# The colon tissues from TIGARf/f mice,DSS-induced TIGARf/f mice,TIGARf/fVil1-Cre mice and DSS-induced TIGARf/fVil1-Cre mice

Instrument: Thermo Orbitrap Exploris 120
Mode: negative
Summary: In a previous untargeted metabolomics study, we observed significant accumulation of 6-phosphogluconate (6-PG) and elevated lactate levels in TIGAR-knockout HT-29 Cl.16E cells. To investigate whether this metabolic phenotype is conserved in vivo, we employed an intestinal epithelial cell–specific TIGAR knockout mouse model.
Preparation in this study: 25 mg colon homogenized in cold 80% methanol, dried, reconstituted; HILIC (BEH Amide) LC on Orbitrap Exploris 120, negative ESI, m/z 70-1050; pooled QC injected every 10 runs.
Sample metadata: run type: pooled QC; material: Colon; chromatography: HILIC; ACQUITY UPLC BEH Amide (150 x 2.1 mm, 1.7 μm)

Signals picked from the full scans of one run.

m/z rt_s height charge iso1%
595.2008 410 1.0e5 - -
203.0867 411 9.4e5 - -
109.0407 411 9.2e5 - -
302.1009 411 8.0e5 1 11
655.2226 411 7.4e5 1 20
89.0244 411 6.4e5 - -
912.3246 411 5.2e5 - -
257.0431 411 4.5e5 - -
103.0037 411 4.5e5 - -
105.0194 411 3.4e5 - -
171.0064 411 3.1e5 - -
292.0724 411 3.1e5 - -
164.0387 411 3.0e5 - -
135.0299 411 2.9e5 - -
168.0431 411 2.8e5 - -
75.0088 411 2.7e5 - -
833.2964 411 2.6e5 - -
576.1940 411 2.2e5 - -
243.0772 411 2.2e5 - -
78.9578 411 2.2e5 - -
78.9593 411 2.1e5 - -
201.0711 411 2.1e5 - -
118.9926 411 2.1e5 - -
185.0568 411 1.9e5 - -
806.2765 411 1.8e5 - -
414.0931 411 1.8e5 - -
163.0248 411 1.8e5 - -
671.1964 411 1.8e5 - -
428.1087 411 1.7e5 - -
203.0742 411 1.7e5 - -
737.2258 411 1.5e5 1 38
549.1748 411 1.5e5 - -
165.0405 411 1.5e5 - -
224.0234 411 1.4e5 - -
84.0455 411 1.4e5 - -
195.0511 411 1.4e5 - -
294.0692 411 1.3e5 - -
556.2042 411 1.3e5 - -
332.0899 411 1.2e5 - -
331.1275 411 1.1e5 - -
559.2034 411 1.1e5 - -
99.0087 411 1.0e5 - -
658.1973 411 1.0e5 - -
659.2673 412 1.1e6 1 24
916.3696 412 4.5e5 - -
741.2707 412 3.5e5 1 26
152.9958 412 2.9e5 - -
101.0720 412 2.3e5 - -
112.0517 412 1.9e5 - -
146.0593 412 1.8e5 - -
173.0931 412 1.3e5 - -
293.1758 412 1.2e5 - -
99.0452 412 1.1e5 - -
823.2731 412 9.8e4 - -
214.0486 412 7.6e5 - -
484.1672 412 1.9e5 - -
355.1594 412 1.8e5 - -
827.3187 412 1.7e5 - -
566.1707 412 1.3e5 - -
227.0650 413 1.2e6 1 9
84.9907 413 2.9e5 - -
167.0436 413 2.3e5 - -
160.0376 413 2.2e5 - -
329.0870 413 1.8e5 - -
146.0346 413 1.5e5 - -
144.0316 413 1.4e5 - -
80.0016 413 1.4e5 - -
652.2179 413 1.1e5 - -
161.0217 413 1.0e5 - -
71.0138 413 1.7e5 - -
116.0718 413 1.5e5 - -
303.0512 413 1.3e5 - -
309.0680 413 1.2e5 - -
246.0133 413 1.2e5 - -
118.0159 413 1.1e5 - -
73.0294 414 9.0e5 - -
119.0170 414 3.3e5 - -
203.0207 414 2.1e5 - -
395.1156 414 1.3e5 - -
99.0087 414 7.7e5 1 9
85.0043 414 7.4e5 - -
368.2225 414 9.9e4 - -
145.0143 415 1.1e6 1 7
166.9952 415 1.2e5 - -
201.9969 416 1.1e6 - -
285.0704 416 3.6e5 - -
257.0279 416 2.5e5 - -
307.0524 416 2.0e5 - -
134.8947 416 1.6e5 - -
221.0043 416 1.3e5 - -
88.0404 416 2.1e5 - -
194.9058 416 1.0e5 - -
272.0863 417 2.4e5 - -
218.0064 417 1.7e5 - -
87.0086 417 4.5e5 1 12
189.0129 417 3.0e5 - -
133.0268 417 1.0e5 - -
112.9857 418 6.8e5 - -
74.0248 418 5.7e5 - -
186.0383 418 1.5e5 - -
